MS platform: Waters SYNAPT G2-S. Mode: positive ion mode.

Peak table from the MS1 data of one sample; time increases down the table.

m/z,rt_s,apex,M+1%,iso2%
172.126,463,1.3e2,-,-
178.118,463,8.6e1,-,-
348.050,465,3.9e2,-,-
148.069,465,2.8e2,-,-
102.006,465,2.6e2,-,-
105.946,465,9.6e1,-,-
199.089,467,4.1e2,-,-
301.057,467,2.9e2,-,-
245.112,467,1.8e2,-,-
166.952,467,9.4e1,-,-
214.913,470,3.8e2,-,-
216.095,470,1.5e2,-,-
291.109,472,4.3e2,-,-
267.155,472,3.1e2,-,-
127.026,472,2.8e2,-,-
181.102,472,2.6e2,-,-
199.174,472,1.8e2,-,-
131.923,472,1.3e2,-,-
125.979,474,3.1e2,-,-
214.137,474,2.8e2,-,-
284.237,474,2.4e2,-,-
177.121,474,2.0e2,-,-
105.064,474,1.7e2,-,-
118.024,474,1.2e2,-,-
229.101,474,1.1e2,-,-
161.091,474,9.3e1,-,-
261.129,475,2.8e2,-,-
209.924,475,2.4e2,-,-
268.910,475,1.7e2,-,-
156.035,475,4.2e2,-,-
257.135,475,2.1e2,-,-
230.885,475,1.9e2,-,-
144.976,475,1.9e2,-,-
135.986,475,1.8e2,-,-
138.965,475,1.5e2,-,-
124.949,475,1.5e2,-,-
303.177,475,9.8e1,-,-
137.957,476,3.5e2,-,-
207.094,476,1.7e2,-,-
216.126,477,2.1e2,-,-
130.058,477,1.8e2,-,-
140.989,477,1.6e2,-,-
114.083,477,1.5e2,-,-
197.123,478,3.4e2,-,-
301.071,478,3.0e2,-,-
219.132,478,2.9e2,-,-
284.054,478,2.5e2,-,-
211.091,478,2.3e2,-,-
125.089,478,1.9e2,-,-
143.952,478,1.5e2,-,-
172.126,478,1.5e2,-,-
283.112,478,1.4e2,-,-
243.029,479,4.1e2,-,-
138.999,479,3.8e2,-,-
170.090,479,3.2e2,-,-
131.943,479,1.9e2,-,-
145.028,479,1.8e2,-,-
91.047,479,1.8e2,-,-
124.957,479,9.4e1,-,-
181.926,480,3.3e2,-,-
135.074,480,2.8e2,-,-
175.107,482,1.4e2,-,-
130.002,482,1.2e2,-,-
97.954,483,2.5e2,-,-
171.115,483,1.7e2,-,-
190.927,485,3.4e2,-,-
104.063,486,4.2e2,-,-
273.106,486,3.5e2,-,-
243.117,486,2.0e2,-,-
199.145,486,1.9e2,-,-
273.109,487,4.3e2,-,-
241.064,487,3.5e2,-,-
118.023,487,3.3e2,-,-
284.293,487,2.1e2,-,-
247.889,487,1.9e2,-,-
287.147,487,1.7e2,-,-
171.057,487,1.5e2,-,-
237.166,488,2.8e2,-,-
251.124,488,2.8e2,-,-
155.065,488,2.6e2,-,-
265.139,488,1.9e2,-,-
161.006,488,1.6e2,-,-
183.106,490,3.1e2,-,-
281.051,490,2.4e2,-,-
429.248,490,2.0e2,-,-
99.505,490,1.8e2,-,-
281.098,491,2.5e2,-,-
282.036,491,2.4e2,-,-
138.983,491,2.3e2,-,-
241.879,491,2.0e2,-,-
149.017,491,1.5e2,-,-
99.961,491,2.3e2,-,-
111.961,491,1.8e2,-,-
258.883,491,1.5e2,-,-
159.112,491,1.4e2,-,-
217.951,491,1.4e2,-,-
141.929,491,1.3e2,-,-
144.074,491,1.2e2,-,-
182.956,494,2.9e2,-,-
345.190,494,2.3e2,-,-
